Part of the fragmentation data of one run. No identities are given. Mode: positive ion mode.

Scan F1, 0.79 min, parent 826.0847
339.8921, 77 | 534.8272, 96 | 616.0058, 74 | 626.3514, 96 | 672.5737, 98
694.5491, 89 | 750.3951, 100 | 771.0423, 77 | 796.6638, 74 | 800.3412, 83

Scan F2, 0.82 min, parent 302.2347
112.9639, 42 | 114.9395, 38 | 134.1389, 42 | 140.0708, 38 | 150.0907, 51
210.0014, 53 | 233.0418, 43 | 276.9345, 43 | 283.1863, 42 | 285.2766, 100

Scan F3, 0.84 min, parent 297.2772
121.1052, 30 | 139.0178, 26 | 160.1374, 29 | 239.0094, 23 | 239.2356, 66
254.0170, 23 | 255.2745, 32 | 255.9394, 26 | 257.2465, 100 | 295.1274, 27

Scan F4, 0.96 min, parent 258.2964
103.0683, 76 | 103.0824, 71 | 135.1178, 76 | 137.0678, 94 | 137.1354, 65
154.0340, 100 | 156.1081, 67 | 159.1410, 73 | 196.0643, 71 | 241.2511, 74

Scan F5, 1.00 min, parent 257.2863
114.9928, 74 | 124.1188, 74 | 143.1064, 91 | 145.1250, 100 | 174.1574, 98
177.1693, 72 | 187.1731, 93 | 220.9782, 100 | 221.0373, 86 | 223.0537, 93

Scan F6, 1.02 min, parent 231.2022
114.9437, 41 | 116.0685, 82 | 128.9581, 44 | 130.8656, 40 | 169.0534, 47
183.1129, 100 | 185.1693, 66 | 190.9618, 64 | 229.1200, 63 | 229.1486, 64

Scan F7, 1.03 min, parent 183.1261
97.9672, 79 | 109.0268, 35 | 123.1209, 39 | 137.0166, 59 | 141.9577, 100
155.1201, 51 | 163.0685, 44 | 165.9962, 47 | 168.1877, 38 | 181.0837, 53

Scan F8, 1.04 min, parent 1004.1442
188.0725, 42 | 209.0939, 41 | 580.3982, 49 | 584.8604, 38 | 696.9166, 33
703.8735, 44 | 895.1151, 34 | 941.8682, 38 | 943.9874, 100 | 944.9818, 52

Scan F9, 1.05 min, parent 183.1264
97.9692, 51 | 127.0198, 28 | 130.0270, 26 | 137.0585, 26 | 139.9673, 27
141.9554, 100 | 143.9591, 31 | 145.0627, 27 | 165.0859, 29 | 181.0833, 42

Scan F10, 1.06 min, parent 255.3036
103.0713, 87 | 111.1167, 81 | 112.0311, 98 | 131.1185, 79 | 220.2186, 92
228.0144, 85 | 235.1915, 90 | 236.9403, 79 | 237.1425, 81 | 253.1582, 100

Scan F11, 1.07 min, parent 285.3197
100.8879, 84 | 103.0723, 72 | 125.1362, 92 | 139.8613, 75 | 173.1492, 79
178.2303, 100 | 191.1745, 72 | 221.0284, 71 | 252.2566, 89 | 260.2069, 85

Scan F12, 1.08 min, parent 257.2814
113.0972, 42 | 117.0892, 39 | 125.0948, 43 | 139.0435, 55 | 153.1215, 100
156.9969, 40 | 171.1556, 42 | 190.9984, 41 | 196.9290, 47 | 238.2224, 55

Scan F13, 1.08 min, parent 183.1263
83.1030, 89 | 125.0605, 100 | 128.9898, 36 | 137.9966, 30 | 138.1205, 100
141.9636, 70 | 155.0656, 81 | 165.0796, 77 | 181.0840, 64 | 181.1405, 75

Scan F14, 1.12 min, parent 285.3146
95.0836, 65 | 101.0560, 59 | 115.0740, 100 | 130.9772, 55 | 153.1265, 54
159.1411, 60 | 164.9877, 69 | 177.1588, 60 | 229.2602, 65 | 283.1652, 57

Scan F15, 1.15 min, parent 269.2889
131.0001, 34 | 133.9938, 31 | 150.9352, 34 | 177.0023, 100 | 197.1890, 35
225.1420, 43 | 229.1157, 31 | 241.9844, 35 | 249.1281, 39 | 267.1576, 31

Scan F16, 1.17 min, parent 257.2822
115.0975, 65 | 117.0420, 100 | 123.1166, 90 | 174.9963, 70 | 209.1891, 79
215.2009, 81 | 217.0791, 94 | 223.0538, 73 | 228.0026, 65 | 238.1366, 70

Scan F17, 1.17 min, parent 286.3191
97.1026, 79 | 144.1048, 91 | 148.1250, 87 | 159.1361, 75 | 182.1625, 79
193.9985, 100 | 209.1891, 94 | 214.9791, 81 | 215.2039, 86 | 267.0308, 76

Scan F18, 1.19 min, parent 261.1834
93.8593, 73 | 129.0283, 66 | 129.0893, 59 | 130.0498, 83 | 131.0069, 77
187.9281, 61 | 215.0229, 100 | 243.1714, 59 | 244.1219, 70 | 259.1009, 81

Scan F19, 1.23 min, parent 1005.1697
117.9868, 27 | 661.9803, 33 | 737.9433, 23 | 780.1206, 23 | 830.4456, 35
910.9081, 25 | 922.0045, 27 | 943.9966, 100 | 944.9916, 29 | 946.9813, 25

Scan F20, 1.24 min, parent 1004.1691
680.3946, 42 | 788.8596, 52 | 828.9664, 43 | 868.4601, 43 | 909.7610, 48
943.9891, 100 | 944.9973, 67 | 945.9708, 45 | 951.0023, 50 | 968.7207, 48

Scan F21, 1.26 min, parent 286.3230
75.9357, 44 | 127.8532, 42 | 129.0892, 38 | 145.9676, 39 | 153.1267, 38
167.1519, 38 | 173.1612, 39 | 201.1823, 100 | 236.0344, 45 | 282.9440, 47

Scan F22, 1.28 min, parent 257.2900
118.1293, 78 | 135.1177, 85 | 168.0225, 77 | 181.1591, 78 | 185.0500, 74
187.1737, 77 | 214.1160, 93 | 219.2100, 94 | 239.1470, 100 | 241.1582, 75

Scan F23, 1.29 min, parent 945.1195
96.9202, 54 | 267.1441, 68 | 402.8008, 60 | 656.2933, 70 | 673.9678, 92
727.8255, 58 | 758.6379, 90 | 772.5238, 100 | 793.8635, 74 | 851.0255, 56

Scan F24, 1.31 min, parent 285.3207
97.1005, 73 | 131.0044, 53 | 153.1284, 58 | 167.1389, 51 | 190.2290, 51
193.1605, 68 | 205.1931, 100 | 209.0449, 51 | 243.2300, 90 | 248.2491, 64

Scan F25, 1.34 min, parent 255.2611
117.0913, 100 | 121.1047, 74 | 149.1316, 82 | 154.9837, 84 | 167.1442, 80
193.0140, 84 | 215.1919, 74 | 237.2190, 69 | 238.2223, 82 | 239.1938, 75

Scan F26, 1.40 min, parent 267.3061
77.9659, 46 | 112.9873, 41 | 173.0117, 40 | 177.0068, 100 | 178.9564, 31
209.1085, 38 | 221.0285, 44 | 221.2297, 35 | 251.1549, 34 | 265.1414, 73

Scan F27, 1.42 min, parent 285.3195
125.0968, 100 | 129.0892, 90 | 135.1181, 87 | 158.9453, 85 | 159.1360, 87
191.1772, 80 | 193.9923, 83 | 243.2351, 90 | 249.2504, 93 | 257.2558, 88

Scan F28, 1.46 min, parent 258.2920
98.9723, 66 | 123.0702, 80 | 139.1093, 67 | 160.1342, 70 | 174.9882, 61
198.1149, 56 | 201.2022, 58 | 215.0023, 100 | 235.1091, 58 | 239.1416, 59

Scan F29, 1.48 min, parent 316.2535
151.0405, 94 | 157.9258, 86 | 185.0311, 88 | 214.1132, 86 | 216.1270, 72
256.9366, 74 | 261.1418, 92 | 263.0844, 100 | 265.1801, 78 | 272.9880, 70

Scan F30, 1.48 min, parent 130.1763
113.9603, 82 | 114.1004, 69 | 118.0299, 100

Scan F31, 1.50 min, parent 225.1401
101.9319, 72 | 113.9601, 85 | 118.9374, 87 | 124.9670, 74 | 157.0666, 91
159.0003, 87 | 182.9771, 87 | 194.0853, 69 | 223.0966, 74 | 223.1048, 100

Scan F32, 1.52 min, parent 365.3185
132.1206, 75 | 152.9664, 98 | 161.1404, 100 | 167.0747, 71 | 179.0122, 78
196.8927, 75 | 271.9172, 80 | 280.8491, 98 | 313.7548, 98 | 360.4223, 71

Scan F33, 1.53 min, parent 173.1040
82.0145, 52 | 109.0954, 46 | 110.9782, 60 | 111.0034, 65 | 113.9431, 45
114.0912, 100 | 115.0379, 60 | 126.0617, 41 | 132.0040, 49 | 171.1113, 52

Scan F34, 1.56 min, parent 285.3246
121.0957, 56 | 125.0939, 59 | 131.0097, 57 | 131.0637, 55 | 164.9287, 57
167.1441, 100 | 169.0016, 57 | 196.9848, 62 | 237.0045, 66 | 247.2410, 57

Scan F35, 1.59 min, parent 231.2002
86.0807, 53 | 132.0996, 100 | 144.9572, 48 | 148.0934, 48 | 158.0031, 48
167.0593, 54 | 190.9612, 66 | 192.9753, 76 | 211.1198, 50 | 229.1576, 72

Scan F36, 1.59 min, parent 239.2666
89.8713, 98 | 109.0954, 79 | 112.0247, 100 | 113.1057, 84 | 137.1331, 75
149.0126, 75 | 177.0501, 70 | 181.0789, 70 | 193.1302, 80 | 222.9199, 77

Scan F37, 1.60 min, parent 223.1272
101.9380, 66 | 133.9937, 100 | 158.8549, 64 | 162.0055, 74 | 162.9923, 67
175.0382, 80 | 177.0051, 64 | 182.9787, 74 | 185.1882, 64 | 205.1647, 84

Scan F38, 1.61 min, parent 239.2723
136.0401, 56 | 140.1463, 47 | 162.0613, 47 | 164.9844, 51 | 177.1104, 46
178.0100, 46 | 181.0860, 100 | 201.1853, 54 | 222.0859, 49 | 237.0726, 52

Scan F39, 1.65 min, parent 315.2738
98.9862, 35 | 176.9919, 42 | 193.0832, 34 | 212.0132, 29 | 221.0307, 100
271.8582, 33 | 280.2326, 38 | 294.2480, 31 | 299.2527, 45 | 313.1750, 42

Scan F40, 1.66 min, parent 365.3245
131.0728, 69 | 160.1290, 82 | 195.1208, 69 | 232.1546, 90 | 241.0810, 61
255.0676, 65 | 277.1497, 86 | 326.1445, 67 | 331.3363, 84 | 342.1448, 100

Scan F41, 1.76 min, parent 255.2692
112.0272, 98 | 112.0733, 69 | 117.0872, 67 | 165.0594, 81 | 177.1059, 91
187.1678, 69 | 193.1581, 72 | 194.0275, 80 | 195.1711, 100 | 217.2023, 89

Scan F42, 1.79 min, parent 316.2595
100.9700, 79 | 118.9159, 72 | 124.9663, 83 | 154.9244, 75 | 170.0589, 100
191.1058, 91 | 194.0024, 72 | 209.0394, 91 | 211.0640, 98 | 255.2650, 94

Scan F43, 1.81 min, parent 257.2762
95.0855, 46 | 115.0781, 49 | 117.0880, 100 | 135.1155, 51 | 190.1248, 56
192.9615, 43 | 199.1046, 45 | 204.0517, 51 | 217.9388, 44 | 237.0260, 47

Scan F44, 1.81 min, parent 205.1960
100.8899, 75 | 112.9872, 88 | 129.1118, 89 | 135.0091, 89 | 138.1205, 93
151.0772, 79 | 167.1447, 98 | 184.1174, 100 | 186.9542, 89 | 187.0983, 88

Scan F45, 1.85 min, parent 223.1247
133.0877, 72 | 135.0115, 87 | 141.9588, 81 | 152.9640, 77 | 160.9511, 73
172.1207, 78 | 176.0270, 78 | 177.0793, 91 | 180.0121, 100 | 191.9154, 73

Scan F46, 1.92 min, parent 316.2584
108.0566, 78 | 184.0500, 76 | 199.1807, 91 | 202.0301, 100 | 213.0929, 72
216.1156, 94 | 227.0029, 91 | 253.1202, 72 | 297.8363, 96 | 298.0595, 87

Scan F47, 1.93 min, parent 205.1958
129.1151, 55 | 144.9884, 42 | 147.1216, 42 | 151.0748, 56 | 151.0919, 45
160.1342, 100 | 167.1443, 77 | 181.1714, 53 | 186.9608, 56 | 203.0284, 41

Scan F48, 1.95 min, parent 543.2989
139.0529, 27 | 223.0939, 100 | 225.1061, 25 | 284.0967, 24 | 316.1853, 24
330.0266, 30 | 337.9947, 28 | 479.0544, 25 | 519.0007, 38 | 536.4765, 33

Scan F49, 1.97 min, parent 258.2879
131.0091, 100 | 139.1116, 80 | 139.8896, 92 | 141.9660, 88 | 166.9771, 82
197.1190, 78 | 199.1077, 88 | 201.1458, 92 | 219.0301, 78 | 240.0873, 92

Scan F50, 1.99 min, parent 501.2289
192.0339, 68 | 242.9571, 91 | 286.1665, 96 | 322.9898, 98 | 325.9794, 89
326.9609, 94 | 347.0913, 66 | 356.8198, 70 | 359.1240, 100 | 408.8502, 77

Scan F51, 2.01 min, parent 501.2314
186.0856, 67 | 213.0865, 92 | 221.9553, 69 | 224.1039, 69 | 298.1246, 82
359.2520, 67 | 395.2168, 85 | 410.0338, 72 | 426.2197, 100 | 442.2333, 69

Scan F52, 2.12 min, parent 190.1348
85.0407, 45 | 102.0646, 43 | 144.1025, 100 | 145.1034, 44 | 146.1047, 45
147.0756, 41 | 149.9615, 51 | 160.0510, 58 | 167.9875, 51 | 173.1163, 43

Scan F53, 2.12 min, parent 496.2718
127.8645, 53 | 137.0562, 52 | 153.0538, 68 | 170.0614, 45 | 185.0795, 100
187.0887, 45 | 192.0725, 46 | 406.0304, 53 | 409.7036, 56 | 413.2032, 53

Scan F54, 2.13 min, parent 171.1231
109.0643, 39 | 111.0161, 29 | 112.0395, 35 | 141.0571, 31 | 144.0125, 36
148.0257, 37 | 150.0201, 32 | 153.0945, 29 | 154.9690, 36 | 169.0488, 100

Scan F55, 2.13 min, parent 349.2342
110.0370, 34 | 125.0588, 44 | 127.0400, 22 | 139.0389, 27 | 153.0547, 27
154.0612, 26 | 185.0811, 100 | 250.1530, 21 | 259.0644, 31 | 282.7634, 22

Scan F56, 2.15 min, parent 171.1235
109.0269, 58 | 109.1017, 48 | 110.9699, 48 | 111.0034, 47 | 113.0274, 51
127.0378, 42 | 143.9933, 52 | 155.1052, 62 | 169.0457, 100 | 169.1026, 69

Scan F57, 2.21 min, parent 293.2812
111.0769, 14 | 160.1322, 100 | 161.1352, 22 | 166.0886, 13 | 207.0618, 13
213.0431, 14 | 224.1279, 15 | 230.9899, 14 | 239.9733, 16 | 249.0809, 13

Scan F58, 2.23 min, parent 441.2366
184.0797, 76 | 185.0339, 82 | 209.0940, 79 | 252.0986, 100 | 333.0884, 79
344.0728, 85 | 349.6950, 75 | 385.2404, 75 | 395.1469, 76 | 439.1701, 93

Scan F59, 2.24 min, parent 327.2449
82.1155, 42 | 145.0866, 43 | 170.9995, 47 | 216.1330, 43 | 259.0623, 47
267.2693, 71 | 285.2794, 100 | 286.2851, 68 | 293.7021, 53 | 304.0741, 47

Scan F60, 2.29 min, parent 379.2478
106.0409, 79 | 114.9565, 85 | 126.0594, 87 | 154.0611, 100 | 174.0444, 71
180.0413, 74 | 244.1184, 67 | 291.0717, 67 | 310.0996, 74 | 319.9926, 75

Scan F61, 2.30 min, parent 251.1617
183.0442, 94 | 189.9629, 94 | 206.0092, 82 | 209.0708, 74 | 209.1370, 89
217.0993, 79 | 229.0822, 100 | 233.0204, 76 | 235.7746, 98 | 249.0775, 76

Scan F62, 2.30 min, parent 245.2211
138.0901, 57 | 186.0639, 54 | 188.0206, 58 | 193.1245, 53 | 195.1764, 57
197.1280, 100 | 201.0356, 49 | 221.0490, 57 | 228.1164, 61 | 243.1226, 58

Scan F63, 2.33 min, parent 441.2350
185.0394, 66 | 198.1345, 64 | 218.0858, 66 | 220.0444, 70 | 239.0924, 100
257.0771, 70 | 268.0852, 62 | 384.9477, 65 | 438.1089, 62 | 438.7672, 74

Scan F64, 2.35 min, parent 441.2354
110.9721, 70 | 112.9682, 89 | 119.0722, 73 | 120.0797, 77 | 239.0710, 67
242.9201, 70 | 255.1315, 70 | 277.1003, 69 | 303.0825, 67 | 399.2507, 100

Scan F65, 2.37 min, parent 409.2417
122.0677, 74 | 186.0639, 96 | 245.0646, 76 | 274.1565, 86 | 338.6791, 90
340.0721, 84 | 349.2337, 74 | 365.1450, 100 | 369.2212, 90 | 391.1843, 78

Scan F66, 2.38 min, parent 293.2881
94.0656, 13 | 156.0807, 11 | 158.1184, 11 | 160.1336, 100 | 170.1107, 12
194.0189, 12 | 235.1334, 11 | 254.1120, 12 | 262.7974, 14 | 273.2155, 11

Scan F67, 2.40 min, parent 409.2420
119.0829, 83 | 201.1230, 73 | 247.0779, 78 | 276.2889, 70 | 306.3510, 73
326.0007, 85 | 337.0256, 72 | 362.0750, 100 | 368.2253, 73 | 387.0976, 77

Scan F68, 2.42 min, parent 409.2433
126.1332, 88 | 225.0999, 88 | 243.1276, 88 | 245.1798, 96 | 266.0882, 100
279.1608, 94 | 316.3047, 88 | 343.0803, 88 | 350.1936, 96 | 407.2194, 100

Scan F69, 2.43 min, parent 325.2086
154.1228, 32 | 184.0093, 29 | 195.1736, 28 | 223.2021, 31 | 245.9968, 28
267.1182, 39 | 267.2664, 53 | 285.2776, 100 | 288.0715, 28 | 323.1590, 30

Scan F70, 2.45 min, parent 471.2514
172.9907, 74 | 191.0974, 89 | 244.0967, 71 | 245.0770, 74 | 279.1210, 74
320.6801, 74 | 469.1649, 94 | 469.2011, 86 | 469.3953, 100 | 469.7185, 83

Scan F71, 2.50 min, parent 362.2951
144.9502, 73 | 167.0646, 80 | 174.0446, 73 | 189.0879, 73 | 204.0719, 71
209.0510, 76 | 211.0583, 100 | 234.9903, 71 | 320.1069, 77 | 335.0964, 73

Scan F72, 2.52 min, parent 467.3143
160.9915, 70 | 225.0672, 68 | 288.1561, 100 | 297.0983, 76 | 301.2285, 92
313.0968, 67 | 350.1417, 73 | 453.2315, 74 | 460.1717, 70 | 465.1430, 68

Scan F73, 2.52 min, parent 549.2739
107.0475, 96 | 187.0696, 79 | 215.1102, 91 | 217.0731, 84 | 277.1001, 91
307.1667, 88 | 381.1192, 96 | 421.1532, 100 | 458.4573, 96 | 488.2971, 91

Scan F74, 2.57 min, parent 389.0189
129.1013, 100 | 199.0712, 47 | 253.1582, 56 | 280.1279, 61 | 328.2432, 52
351.6850, 52 | 384.4588, 95 | 384.7120, 86 | 384.9685, 67 | 387.1068, 46

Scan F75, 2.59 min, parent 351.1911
76.0381, 78 | 109.9368, 82 | 187.0805, 92 | 218.1710, 78 | 221.1527, 76
237.9737, 82 | 241.0688, 78 | 266.0754, 100 | 273.1197, 86 | 293.1022, 92

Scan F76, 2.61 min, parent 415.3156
124.9270, 42 | 133.0851, 100 | 145.1010, 48 | 177.1112, 78 | 178.1187, 55
215.1362, 44 | 265.1542, 51 | 308.1160, 44 | 371.2266, 61 | 413.7292, 43

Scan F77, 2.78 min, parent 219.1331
115.0538, 53 | 126.9973, 36 | 141.0729, 42 | 145.0591, 36 | 159.0793, 34
164.0559, 39 | 174.0665, 49 | 175.0697, 49 | 189.0929, 49 | 217.1035, 100

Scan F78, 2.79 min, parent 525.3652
151.0390, 35 | 157.0691, 33 | 181.0491, 56 | 219.0984, 100 | 267.1530, 33
281.1446, 24 | 325.0930, 24 | 343.1018, 32 | 490.9650, 25 | 517.0571, 29

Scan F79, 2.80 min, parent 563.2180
195.0762, 83 | 226.9637, 85 | 267.1669, 74 | 468.9896, 83 | 501.6577, 100
503.3020, 79 | 522.9537, 88 | 560.9228, 76 | 561.1631, 81 | 561.6111, 74

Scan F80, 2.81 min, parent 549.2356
124.9892, 63 | 156.0756, 100 | 203.1231, 65 | 231.0682, 63 | 267.1646, 67
320.0992, 61 | 323.1111, 95 | 449.0931, 65 | 495.0786, 73 | 546.2172, 79

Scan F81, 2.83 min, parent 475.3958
125.0961, 60 | 130.1086, 65 | 265.1589, 64 | 325.2288, 63 | 357.1280, 61
373.8930, 65 | 452.1813, 60 | 459.1306, 63 | 472.0695, 60 | 473.4954, 100

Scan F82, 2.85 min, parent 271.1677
113.0930, 85 | 135.0786, 82 | 165.0685, 89 | 189.0454, 80 | 209.1142, 83
222.1304, 71 | 228.0776, 83 | 233.0693, 100 | 253.1393, 74 | 254.1153, 71

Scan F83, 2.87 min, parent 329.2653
97.0652, 70 | 103.0602, 67 | 122.0348, 100 | 151.0757, 65 | 250.1435, 67
251.8522, 74 | 268.1764, 66 | 275.1426, 76 | 303.1102, 67 | 312.1824, 76

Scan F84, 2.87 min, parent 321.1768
145.0651, 75 | 199.0458, 72 | 209.0537, 74 | 227.0089, 82 | 228.9679, 72
261.1051, 75 | 276.0907, 80 | 289.1298, 80 | 305.1421, 75 | 319.6725, 100

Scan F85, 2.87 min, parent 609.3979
139.0388, 64 | 205.0507, 73 | 208.1828, 63 | 225.1478, 61 | 381.1891, 86
547.3317, 100 | 548.3391, 98 | 565.6603, 60 | 585.6163, 75 | 607.2328, 99

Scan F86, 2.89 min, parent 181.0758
79.9053, 69 | 96.9731, 60 | 106.0164, 57 | 123.0074, 59 | 137.0189, 63
138.0270, 60 | 139.0834, 73 | 153.0206, 64 | 161.0622, 60 | 181.0735, 100

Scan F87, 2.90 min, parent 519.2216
131.0022, 74 | 183.1224, 75 | 242.1204, 77 | 346.0652, 83 | 379.2336, 81
463.0362, 77 | 493.5659, 93 | 503.3075, 100 | 503.3416, 83 | 517.5237, 78

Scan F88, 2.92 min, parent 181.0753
108.0260, 48 | 122.1315, 43 | 123.0074, 100 | 124.0567, 42 | 128.0063, 48
137.0236, 43 | 142.0276, 48 | 161.1051, 54 | 163.0177, 51 | 179.1054, 45

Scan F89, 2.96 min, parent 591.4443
132.1025, 35 | 133.0869, 100 | 177.1137, 54 | 221.1411, 69 | 222.1632, 35
265.1628, 77 | 361.0691, 35 | 461.7658, 35 | 547.3434, 52 | 552.6177, 37

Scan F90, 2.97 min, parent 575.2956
94.0426, 82 | 166.0220, 76 | 197.1639, 72 | 227.0751, 67 | 265.1416, 78
425.0936, 100 | 525.3125, 69 | 532.0521, 90 | 561.3198, 84 | 568.5231, 82

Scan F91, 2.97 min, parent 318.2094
131.0001, 94 | 133.0829, 80 | 193.0695, 55 | 210.1198, 53 | 213.0839, 60
229.0234, 81 | 292.1833, 55 | 316.1593, 100 | 316.2185, 63 | 316.3760, 58

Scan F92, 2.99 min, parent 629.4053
262.1527, 48 | 265.1414, 57 | 267.1588, 100 | 271.1010, 53 | 303.1034, 49
315.1312, 49 | 365.1565, 54 | 500.1664, 62 | 536.5365, 62 | 544.0529, 72

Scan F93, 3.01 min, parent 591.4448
133.0860, 25 | 155.0828, 28 | 175.0908, 37 | 177.1108, 100 | 221.1310, 46
265.1679, 41 | 289.1398, 29 | 540.3270, 32 | 589.5183, 31 | 589.5811, 29

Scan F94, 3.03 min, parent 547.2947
98.9762, 84 | 128.9242, 71 | 156.9994, 70 | 193.0534, 80 | 219.0800, 71
267.1530, 100 | 347.1765, 81 | 399.1389, 73 | 465.3812, 83 | 517.0438, 73

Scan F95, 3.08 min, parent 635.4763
170.9005, 48 | 177.1125, 95 | 267.1583, 100 | 517.2986, 71 | 517.5004, 53
520.4882, 52 | 546.1382, 72 | 551.9714, 50 | 554.3301, 54 | 583.6672, 49

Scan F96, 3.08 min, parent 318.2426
123.0491, 56 | 133.0840, 100 | 167.0329, 69 | 168.0398, 58 | 171.9818, 42
177.1113, 54 | 207.0902, 50 | 221.1372, 60 | 228.1735, 49 | 316.2122, 42

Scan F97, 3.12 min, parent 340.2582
102.0670, 29 | 133.0859, 64 | 155.0963, 32 | 177.1125, 100 | 199.1252, 40
221.1362, 70 | 239.1510, 17 | 265.1541, 26 | 309.1896, 20 | 329.1886, 18

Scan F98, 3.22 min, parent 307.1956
142.1082, 37 | 251.0979, 38 | 266.9426, 38 | 268.0980, 43 | 271.0909, 38
276.0542, 42 | 290.1645, 48 | 291.0921, 38 | 291.1634, 39 | 305.1306, 100

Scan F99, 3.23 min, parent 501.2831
141.0688, 83 | 161.0646, 99 | 202.1063, 79 | 279.1376, 83 | 327.1767, 100
354.1334, 82 | 397.1021, 83 | 399.2940, 89 | 450.7522, 77 | 499.1512, 100

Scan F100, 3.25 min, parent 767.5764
177.1126, 100 | 247.1437, 66 | 308.6647, 74 | 318.0769, 75 | 407.2021, 69
458.1505, 65 | 580.2304, 70 | 638.2105, 64 | 646.1212, 72 | 752.3593, 74

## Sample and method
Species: Homo sapiens
Acquired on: maXis
Clinical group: healthy
Method: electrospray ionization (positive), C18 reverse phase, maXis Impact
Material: skin swab
Extract: ethanol-water (1:1)
Dataset: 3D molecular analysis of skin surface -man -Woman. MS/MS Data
